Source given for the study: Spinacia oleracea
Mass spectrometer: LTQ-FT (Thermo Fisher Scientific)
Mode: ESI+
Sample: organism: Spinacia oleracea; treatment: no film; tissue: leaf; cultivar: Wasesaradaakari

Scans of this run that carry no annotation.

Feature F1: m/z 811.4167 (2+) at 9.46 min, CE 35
Tall, >20%: 666.083; 679.830; 680.479; 722.674; 736.241; 736.849; 737.459; 788.164; 1164.441; 1165.432
Medium, 5-20%: 667.012; 728.052; 793.232; 994.437; 1065.414; 1066.416; 1221.493; 1222.488

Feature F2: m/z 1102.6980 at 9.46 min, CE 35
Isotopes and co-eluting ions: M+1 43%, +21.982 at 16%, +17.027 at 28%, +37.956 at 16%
Tall, >20%: 485.378; 486.333; 647.348; 648.301; 665.228; 666.245; 1044.407; 1084.535
Medium, 5-20%: 339.105; 340.246; 391.047; 514.022; 607.245; 608.303; 746.282; 892.312; 893.302; 971.532

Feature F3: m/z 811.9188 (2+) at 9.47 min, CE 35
Tall, >20%: 680.164; 680.966; 736.974
Medium, 5-20%: 666.516; 723.039; 737.928; 788.499; 794.189; 1066.397; 1164.406; 1165.461; 1166.444; 1222.597
Short, <5%: 665.768; 728.500; 793.370; 1221.675; 1223.605

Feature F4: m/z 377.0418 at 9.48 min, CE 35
Tall, >20%: 307.964; 308.990

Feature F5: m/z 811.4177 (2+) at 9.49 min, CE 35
Tall, >20%: 666.093; 680.055; 722.688; 736.239; 736.954; 1164.525; 1165.495
Medium, 5-20%: 680.989; 728.033; 788.109; 793.219; 794.041; 994.317; 1065.408; 1066.421; 1166.460; 1221.533; 1222.490

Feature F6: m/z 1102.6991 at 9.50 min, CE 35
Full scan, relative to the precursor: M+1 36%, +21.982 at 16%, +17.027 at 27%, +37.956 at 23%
Tall, >20%: 486.233; 648.302; 665.142; 666.252; 1044.459; 1084.623
Medium, 5-20%: 485.295; 487.119; 598.115; 607.270; 608.248; 647.120; 892.336; 893.383; 971.291; 989.537; 1043.422; 1084.004

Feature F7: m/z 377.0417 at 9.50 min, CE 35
Tall, >20%: 307.933; 308.954

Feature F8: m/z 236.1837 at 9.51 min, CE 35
Tall, >20%: 176.147; 180.168; 190.046; 217.863
Medium, 5-20%: 208.142; 219.278
Short, <5%: 171.874; 176.925; 191.951; 200.117; 227.110

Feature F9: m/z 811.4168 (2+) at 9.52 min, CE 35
Tall, >20%: 666.471; 680.204; 680.974; 722.748; 736.480; 737.082; 788.407; 1165.468
Medium, 5-20%: 723.489; 727.765; 737.974; 793.587; 995.387; 1065.378; 1066.354; 1164.506; 1221.584; 1222.537

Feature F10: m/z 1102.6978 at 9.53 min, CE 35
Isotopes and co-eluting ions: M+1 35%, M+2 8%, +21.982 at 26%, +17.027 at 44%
Tall, >20%: 486.244; 648.303; 665.206; 666.195; 1084.640
Medium, 5-20%: 391.186; 485.330; 487.255; 504.277; 608.287; 647.304; 860.296; 893.403; 971.573; 989.324; 1043.603; 1044.563; 1084.004

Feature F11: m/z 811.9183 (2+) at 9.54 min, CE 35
Tall, >20%: 666.231; 680.241; 681.054; 723.029; 736.766; 737.476; 788.556; 1165.499
Medium, 5-20%: 666.995; 728.430; 793.650; 1065.414; 1066.400; 1164.477; 1166.533; 1222.547; 1223.494
Short, <5%: 1221.565

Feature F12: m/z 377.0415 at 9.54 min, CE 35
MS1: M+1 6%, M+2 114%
Tall, >20%: 307.985; 308.951

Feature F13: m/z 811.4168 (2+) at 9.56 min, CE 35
Tall, >20%: 680.085; 722.792; 736.644; 737.526
Medium, 5-20%: 666.026; 681.020; 727.636; 788.123; 788.961; 793.227; 1065.393; 1066.397; 1164.474; 1165.478; 1221.438; 1222.504
Short, <5%: 794.110; 1166.645

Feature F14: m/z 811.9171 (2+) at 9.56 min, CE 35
Tall, >20%: 666.236; 680.370; 681.018; 722.772; 736.736; 737.454; 788.566; 1165.455
Medium, 5-20%: 667.050; 679.769; 723.571; 727.986; 794.086; 1066.431; 1164.456; 1166.446; 1222.463; 1223.584

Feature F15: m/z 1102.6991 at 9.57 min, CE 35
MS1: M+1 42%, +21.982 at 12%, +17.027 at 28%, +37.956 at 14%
Tall, >20%: 648.289; 665.164; 666.214; 1044.354; 1084.663
Medium, 5-20%: 391.257; 485.103; 486.172; 504.356; 505.304; 515.260; 607.237; 608.293; 647.255; 892.047; 893.184; 971.500
Short, <5%: 633.512

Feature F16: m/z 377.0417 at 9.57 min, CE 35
Tall, >20%: 307.981; 309.004

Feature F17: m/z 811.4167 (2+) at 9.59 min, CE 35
Tall, >20%: 665.767; 666.466; 680.056; 722.640; 736.320; 737.101; 1164.481; 1165.475
Medium, 5-20%: 680.943; 723.493; 728.067; 787.684; 788.484; 793.120; 1065.425; 1066.462; 1221.500; 1222.463

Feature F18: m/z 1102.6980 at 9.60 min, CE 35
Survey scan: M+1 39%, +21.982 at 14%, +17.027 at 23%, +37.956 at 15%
Tall, >20%: 486.364; 665.245; 666.309; 1044.276; 1084.476
Medium, 5-20%: 338.994; 485.240; 487.362; 505.171; 607.315; 608.359; 632.685; 647.125; 648.331; 892.317; 893.418; 971.441; 1074.529

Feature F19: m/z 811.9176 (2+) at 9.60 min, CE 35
Tall, >20%: 666.289; 680.270; 681.003; 736.794; 737.492; 788.570; 1165.506
Medium, 5-20%: 667.118; 722.803; 723.502; 728.152; 794.031; 1066.426; 1164.442; 1166.464; 1221.653; 1222.539; 1223.488

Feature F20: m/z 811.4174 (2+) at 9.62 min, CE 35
Tall, >20%: 666.055; 680.024; 722.618; 736.317; 736.952; 788.079; 1164.463; 1165.490
Medium, 5-20%: 666.926; 680.981; 727.673; 788.942; 793.520; 1065.442; 1066.412; 1166.565; 1221.445; 1222.429

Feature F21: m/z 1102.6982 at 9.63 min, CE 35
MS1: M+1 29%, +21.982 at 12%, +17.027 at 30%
Tall, >20%: 648.385; 665.186; 666.330; 1044.445; 1084.545
Medium, 5-20%: 339.300; 357.032; 485.345; 486.283; 504.345; 607.333; 608.259; 647.150; 746.325; 892.283
Short, <5%: 536.115; 860.205; 893.266

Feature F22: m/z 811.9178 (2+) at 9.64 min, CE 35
Tall, >20%: 666.256; 679.921; 680.528; 736.706; 737.461; 1165.489
Medium, 5-20%: 666.997; 681.366; 722.772; 723.530; 788.301; 788.921; 794.025; 1066.431; 1164.516; 1166.533; 1221.658; 1222.553

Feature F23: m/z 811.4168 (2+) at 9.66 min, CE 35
Tall, >20%: 666.479; 680.079; 680.956; 722.710; 736.270; 736.940; 788.443; 1164.522; 1165.496
Medium, 5-20%: 665.742; 727.630; 793.524; 994.409; 1065.458; 1066.362; 1166.479; 1221.635; 1222.496

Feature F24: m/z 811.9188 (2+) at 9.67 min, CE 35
Tall, >20%: 666.209; 680.176; 680.957; 722.853; 736.762; 737.538; 1165.511
Medium, 5-20%: 666.994; 728.026; 788.305; 789.030; 793.577; 1065.406; 1066.457; 1164.481; 1166.508; 1222.532; 1223.569

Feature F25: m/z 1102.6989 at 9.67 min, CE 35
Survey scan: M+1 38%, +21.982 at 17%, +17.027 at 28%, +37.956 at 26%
Tall, >20%: 665.316; 666.231; 1044.242; 1084.474
Medium, 5-20%: 485.458; 486.347; 504.088; 505.152; 607.414; 608.281; 647.236; 648.233; 747.262; 892.311; 893.358
Short, <5%: 339.209; 391.224; 745.452

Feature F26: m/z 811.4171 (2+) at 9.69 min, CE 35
Tall, >20%: 666.077; 680.061; 736.596
Medium, 5-20%: 667.018; 681.006; 722.628; 737.461; 787.805; 788.458; 793.169; 794.000; 1065.409; 1066.474; 1164.510; 1165.482; 1221.517; 1222.529
Short, <5%: 308.205

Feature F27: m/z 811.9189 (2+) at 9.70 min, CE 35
Tall, >20%: 666.265; 680.229; 681.024; 736.759; 737.453; 788.582; 1165.471
Medium, 5-20%: 667.039; 722.787; 723.469; 728.067; 793.642; 1065.450; 1066.454; 1164.475; 1166.463; 1222.506; 1223.509

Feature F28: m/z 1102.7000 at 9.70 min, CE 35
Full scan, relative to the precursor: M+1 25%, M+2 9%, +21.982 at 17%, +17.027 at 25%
Tall, >20%: 486.239; 648.327; 665.200; 666.254; 1044.507; 1084.549
Medium, 5-20%: 339.077; 485.210; 607.240; 608.286; 633.315; 647.285; 892.365; 893.438; 989.624; 1043.852
Short, <5%: 487.236; 875.848

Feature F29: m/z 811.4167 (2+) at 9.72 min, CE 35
Tall, >20%: 666.134; 679.732; 680.467; 736.668; 737.489; 788.313; 1165.437
Medium, 5-20%: 722.696; 723.412; 727.975; 793.183; 794.056; 1065.540; 1066.431; 1164.419; 1166.524; 1221.366; 1222.467

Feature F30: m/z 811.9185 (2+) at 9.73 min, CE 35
Tall, >20%: 666.599; 679.878; 680.543; 736.762; 737.500; 1165.501
Medium, 5-20%: 665.822; 722.754; 723.368; 728.151; 788.314; 789.109; 793.544; 1066.469; 1164.480; 1166.530; 1221.668; 1222.565

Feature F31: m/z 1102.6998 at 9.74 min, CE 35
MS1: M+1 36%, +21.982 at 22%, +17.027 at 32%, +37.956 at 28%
Tall, >20%: 648.220; 665.264; 666.290; 1044.308; 1084.580
Medium, 5-20%: 339.167; 340.159; 485.273; 486.230; 487.317; 504.260; 505.205; 607.328; 608.423; 647.079; 892.296; 893.172; 989.379

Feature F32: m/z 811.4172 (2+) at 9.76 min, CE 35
Tall, >20%: 666.064; 680.011; 680.913; 722.642; 736.219; 736.857; 737.462; 1164.431; 1165.458
Medium, 5-20%: 723.498; 727.949; 787.806; 788.503; 793.118; 1065.414; 1066.470; 1221.467; 1222.505

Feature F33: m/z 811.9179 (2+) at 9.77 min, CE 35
Tall, >20%: 666.143; 680.191; 680.926; 723.008; 736.690; 737.427; 1165.563
Medium, 5-20%: 666.966; 728.317; 788.240; 788.992; 793.614; 1065.334; 1066.404; 1164.525; 1166.507; 1222.495; 1223.491

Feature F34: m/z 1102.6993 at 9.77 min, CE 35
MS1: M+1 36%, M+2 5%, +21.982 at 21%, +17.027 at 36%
Tall, >20%: 486.096; 648.253; 665.233; 666.340; 1044.314; 1084.602
Medium, 5-20%: 485.115; 487.333; 504.213; 607.318; 608.336; 647.254; 892.449; 893.375; 971.503; 989.254; 1083.446
Short, <5%: 338.931

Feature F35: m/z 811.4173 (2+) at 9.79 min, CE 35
Tall, >20%: 666.124; 679.730; 680.345; 736.536
Medium, 5-20%: 680.984; 722.624; 728.076; 737.425; 788.120; 793.210; 1065.380; 1164.492; 1165.506; 1221.459; 1222.505
Short, <5%: 994.386; 1066.386; 1166.527

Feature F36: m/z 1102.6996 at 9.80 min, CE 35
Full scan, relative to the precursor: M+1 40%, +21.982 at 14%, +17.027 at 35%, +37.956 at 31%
Tall, >20%: 665.269; 666.241; 1044.474; 1084.681
Medium, 5-20%: 339.147; 340.226; 485.353; 486.334; 487.227; 607.285; 608.403; 633.375; 647.290; 648.375; 892.366; 971.364; 1043.873; 1084.063

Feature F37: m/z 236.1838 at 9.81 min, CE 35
Tall, >20%: 176.143; 179.089; 190.151; 218.085
Medium, 5-20%: 166.185; 180.061
Short, <5%: 123.134; 162.168; 195.045; 219.139

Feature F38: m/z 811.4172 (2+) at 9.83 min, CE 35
Tall, >20%: 666.463; 680.109; 736.267; 737.027
Medium, 5-20%: 665.817; 680.917; 722.734; 728.021; 788.500; 793.075; 793.912; 1065.390; 1066.503; 1164.488; 1165.507; 1221.536; 1222.480
Short, <5%: 723.502

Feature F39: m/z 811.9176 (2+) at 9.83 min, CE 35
Tall, >20%: 666.230; 680.255; 681.021; 722.995; 736.741; 737.487; 1165.518
Medium, 5-20%: 667.011; 728.101; 788.347; 789.015; 793.567; 1065.386; 1066.412; 1164.531; 1166.476; 1221.632; 1222.570

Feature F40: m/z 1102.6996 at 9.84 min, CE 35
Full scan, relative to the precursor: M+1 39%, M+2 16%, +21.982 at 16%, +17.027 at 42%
Tall, >20%: 647.342; 648.308; 665.268; 666.265; 1044.255; 1084.484
Medium, 5-20%: 340.111; 485.375; 486.294; 487.297; 607.318; 608.271; 746.346; 892.499; 893.422; 989.573
Short, <5%: 391.176; 535.699

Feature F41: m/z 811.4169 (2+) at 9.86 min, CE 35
Tall, >20%: 666.061; 680.018; 736.591; 1164.447
Medium, 5-20%: 666.995; 680.902; 722.608; 737.444; 788.062; 793.328; 1065.398; 1066.421; 1165.533; 1221.493; 1222.503
Short, <5%: 727.673; 788.913; 994.419

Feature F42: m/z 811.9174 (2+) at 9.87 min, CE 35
Tall, >20%: 666.161; 680.247; 681.007; 736.713; 737.446; 788.522; 1165.547
Medium, 5-20%: 666.932; 722.819; 723.562; 728.094; 793.621; 1065.462; 1066.430; 1164.667; 1166.493; 1222.508; 1223.511

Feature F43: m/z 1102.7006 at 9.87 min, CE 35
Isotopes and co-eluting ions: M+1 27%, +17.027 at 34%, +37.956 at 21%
Tall, >20%: 665.181; 666.267; 1044.347; 1084.624
Medium, 5-20%: 339.082; 391.226; 485.270; 486.259; 607.287; 608.320; 647.370; 648.347; 891.718; 892.332; 893.228
Short, <5%: 599.248; 860.418; 1083.798

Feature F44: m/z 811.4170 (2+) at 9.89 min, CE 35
Tall, >20%: 666.100; 680.028; 736.552; 737.355; 1164.544
Medium, 5-20%: 680.945; 722.325; 723.045; 727.610; 788.067; 788.923; 793.575; 1065.277; 1066.385; 1165.544; 1221.535; 1222.505
Short, <5%: 666.949

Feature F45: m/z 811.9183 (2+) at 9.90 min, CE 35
Tall, >20%: 680.256; 681.028; 736.921
Medium, 5-20%: 666.255; 667.005; 722.794; 723.544; 728.031; 737.929; 788.467; 794.014; 1066.440; 1164.503; 1165.513; 1166.480; 1222.505; 1223.478
Short, <5%: 1221.660

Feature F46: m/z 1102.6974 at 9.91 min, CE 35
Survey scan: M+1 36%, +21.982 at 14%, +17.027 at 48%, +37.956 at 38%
Tall, >20%: 486.135; 648.280; 665.271; 666.190; 1044.432; 1084.565
Medium, 5-20%: 339.313; 485.296; 487.253; 536.216; 607.281; 608.369; 647.231; 835.270; 891.854; 893.354; 971.539
Short, <5%: 505.275

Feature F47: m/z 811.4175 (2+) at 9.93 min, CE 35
Tall, >20%: 666.097; 680.064; 736.562; 737.420; 1164.440
Medium, 5-20%: 680.967; 722.345; 723.068; 728.019; 788.145; 793.032; 793.935; 1065.383; 1066.409; 1165.469; 1166.518; 1221.486; 1222.517

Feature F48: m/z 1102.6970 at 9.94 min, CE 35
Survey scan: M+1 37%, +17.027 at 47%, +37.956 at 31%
Tall, >20%: 648.291; 665.233; 666.219; 1044.259; 1084.565
Medium, 5-20%: 339.197; 485.288; 486.379; 487.338; 505.318; 536.141; 607.170; 608.275; 647.252; 893.289; 989.495
Short, <5%: 599.219; 874.557

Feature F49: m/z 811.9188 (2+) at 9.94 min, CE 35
Tall, >20%: 680.180; 680.986; 736.793; 737.520; 1165.515
Medium, 5-20%: 666.237; 667.026; 722.842; 723.593; 728.058; 788.303; 788.986; 793.602; 1066.454; 1164.468; 1166.501; 1222.495; 1223.498

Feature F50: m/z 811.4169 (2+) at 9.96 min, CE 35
Tall, >20%: 680.067; 736.590; 1164.464
Medium, 5-20%: 665.789; 666.496; 680.957; 722.369; 723.122; 727.642; 737.427; 788.169; 793.500; 1065.416; 1066.355; 1165.428; 1221.487; 1222.553
Short, <5%: 1166.526

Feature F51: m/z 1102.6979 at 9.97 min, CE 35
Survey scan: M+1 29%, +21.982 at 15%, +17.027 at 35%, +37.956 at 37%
Tall, >20%: 665.386; 666.376; 1044.221; 1084.597
Medium, 5-20%: 339.091; 339.907; 372.070; 485.207; 486.135; 487.093; 598.062; 607.230; 608.256; 647.269; 648.380; 892.371; 893.472; 971.453

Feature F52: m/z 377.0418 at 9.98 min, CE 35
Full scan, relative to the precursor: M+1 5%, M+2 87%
Tall, >20%: 307.935; 308.959

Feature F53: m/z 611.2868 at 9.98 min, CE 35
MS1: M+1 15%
Tall, >20%: 397.259; 398.231; 448.211; 449.208; 578.179
Medium, 5-20%: 195.105; 196.073; 236.170; 365.218; 366.198; 368.188; 369.297; 399.189; 436.240; 437.204; 450.202; 579.271
Short, <5%: 237.201

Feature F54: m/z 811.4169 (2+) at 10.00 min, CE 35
Tall, >20%: 666.157; 679.692; 680.455; 736.622; 1164.500
Medium, 5-20%: 722.662; 723.429; 737.388; 788.124; 793.558; 1065.417; 1066.462; 1165.501; 1166.489; 1221.508; 1222.540
Short, <5%: 728.098; 788.927

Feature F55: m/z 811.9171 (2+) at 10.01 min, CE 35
Tall, >20%: 666.208; 679.940; 680.572; 736.725; 737.450; 788.531; 1165.486
Medium, 5-20%: 666.965; 681.429; 722.825; 723.507; 728.554; 793.640; 1066.432; 1164.479; 1166.482; 1221.612; 1222.499

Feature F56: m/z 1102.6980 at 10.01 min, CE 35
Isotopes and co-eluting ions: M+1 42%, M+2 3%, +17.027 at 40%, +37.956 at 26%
Tall, >20%: 485.304; 486.377; 648.293; 665.250; 666.364; 1044.406; 1084.133; 1084.773
Medium, 5-20%: 339.302; 487.427; 504.344; 519.345; 607.345; 608.371; 647.280; 892.309; 893.309; 970.896

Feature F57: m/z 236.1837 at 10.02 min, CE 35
Tall, >20%: 176.118; 179.149; 180.146; 189.996; 217.965
Short, <5%: 147.179; 162.131; 166.206; 194.119; 195.108; 200.132; 218.959

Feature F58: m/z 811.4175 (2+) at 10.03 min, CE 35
Tall, >20%: 679.879; 680.607; 736.644; 737.494; 1165.497
Medium, 5-20%: 665.799; 666.487; 722.685; 728.010; 787.776; 788.428; 789.121; 793.148; 1065.490; 1066.505; 1164.493; 1221.487; 1222.609

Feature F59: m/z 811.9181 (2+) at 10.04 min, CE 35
Tall, >20%: 666.224; 680.191; 680.922; 736.787; 737.491; 1165.503
Medium, 5-20%: 667.043; 723.033; 727.970; 788.377; 788.981; 793.918; 1066.417; 1164.556; 1166.520; 1222.477; 1223.491
Short, <5%: 995.438

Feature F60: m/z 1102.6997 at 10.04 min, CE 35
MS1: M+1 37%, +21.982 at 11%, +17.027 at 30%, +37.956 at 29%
Tall, >20%: 648.315; 665.241; 666.296; 1044.503; 1084.572
Medium, 5-20%: 485.292; 486.281; 487.229; 536.194; 607.299; 608.268; 647.271; 892.204; 893.409; 989.535
Short, <5%: 504.388; 835.155; 1043.748

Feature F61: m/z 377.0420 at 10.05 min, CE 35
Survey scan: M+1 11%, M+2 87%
Tall, >20%: 307.949; 309.053

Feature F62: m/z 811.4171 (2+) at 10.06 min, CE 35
Tall, >20%: 666.116; 679.783; 680.525; 736.569; 1164.468
Medium, 5-20%: 722.626; 727.668; 737.426; 788.108; 793.170; 994.450; 1065.342; 1066.448; 1165.527; 1221.515; 1222.566
Short, <5%: 308.193; 1166.470

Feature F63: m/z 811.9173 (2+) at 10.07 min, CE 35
Tall, >20%: 680.232; 681.022; 736.777; 737.503; 1165.424
Medium, 5-20%: 666.148; 666.932; 722.844; 723.562; 727.938; 788.287; 788.988; 793.597; 1065.542; 1066.485; 1164.422; 1166.430; 1222.498

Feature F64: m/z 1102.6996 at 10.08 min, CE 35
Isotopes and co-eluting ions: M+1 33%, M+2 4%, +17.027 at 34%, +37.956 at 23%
Tall, >20%: 648.270; 665.266; 666.318; 1044.404; 1084.662
Medium, 5-20%: 339.185; 485.333; 486.294; 487.178; 504.148; 505.153; 607.305; 608.451; 647.242; 746.184; 892.355; 989.162; 1043.785

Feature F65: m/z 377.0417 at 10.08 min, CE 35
Tall, >20%: 307.926; 308.918

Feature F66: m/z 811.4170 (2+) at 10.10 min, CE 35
Tall, >20%: 666.029; 680.021; 736.561; 1164.530
Medium, 5-20%: 666.882; 680.962; 722.554; 737.433; 788.059; 793.521; 1065.406; 1165.491; 1221.510; 1222.495
Short, <5%: 727.564; 792.747; 994.397; 1066.517

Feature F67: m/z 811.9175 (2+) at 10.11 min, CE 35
Tall, >20%: 666.126; 680.175; 680.942; 736.712; 737.424; 788.536; 1165.447
Medium, 5-20%: 666.972; 722.864; 723.579; 727.756; 728.499; 793.613; 1066.462; 1164.438; 1166.494; 1222.477; 1223.511

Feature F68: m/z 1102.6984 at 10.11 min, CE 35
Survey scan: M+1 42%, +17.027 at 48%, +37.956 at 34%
Tall, >20%: 486.315; 648.339; 665.266; 666.292; 1044.256; 1084.528
Medium, 5-20%: 339.225; 485.310; 487.356; 608.198; 647.347; 892.490; 893.425; 989.540
Short, <5%: 372.173; 598.300; 607.164; 874.758

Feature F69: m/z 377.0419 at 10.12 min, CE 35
Tall, >20%: 307.977; 308.947

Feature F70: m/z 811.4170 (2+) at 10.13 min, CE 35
Tall, >20%: 666.077; 679.788; 680.480; 736.579; 737.350
Medium, 5-20%: 722.638; 727.715; 788.051; 793.218; 994.291; 1065.345; 1066.440; 1164.451; 1165.502; 1221.386; 1222.456
Short, <5%: 666.914; 794.031

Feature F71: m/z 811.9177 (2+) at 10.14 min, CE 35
Tall, >20%: 666.288; 679.907; 680.538; 722.794; 736.737; 737.446; 1165.487
Medium, 5-20%: 667.004; 681.422; 723.626; 728.540; 788.295; 789.006; 793.664; 1066.468; 1164.484; 1166.488; 1222.505

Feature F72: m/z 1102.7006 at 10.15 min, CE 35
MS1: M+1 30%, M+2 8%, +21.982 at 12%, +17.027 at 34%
Tall, >20%: 485.239; 647.284; 648.342; 665.237; 666.264; 1044.245; 1084.693
Medium, 5-20%: 339.152; 486.226; 514.165; 607.317; 608.387; 632.277; 746.616; 875.113; 892.523; 893.374; 1083.994

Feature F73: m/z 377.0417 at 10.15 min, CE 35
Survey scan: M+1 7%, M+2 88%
Tall, >20%: 307.964; 309.023

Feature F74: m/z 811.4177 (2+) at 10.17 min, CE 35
Tall, >20%: 679.825; 680.500; 736.555; 1164.470
Medium, 5-20%: 665.861; 666.465; 722.601; 727.695; 737.381; 788.078; 793.117; 794.007; 1065.312; 1066.370; 1165.518; 1221.516; 1222.517
Short, <5%: 994.367
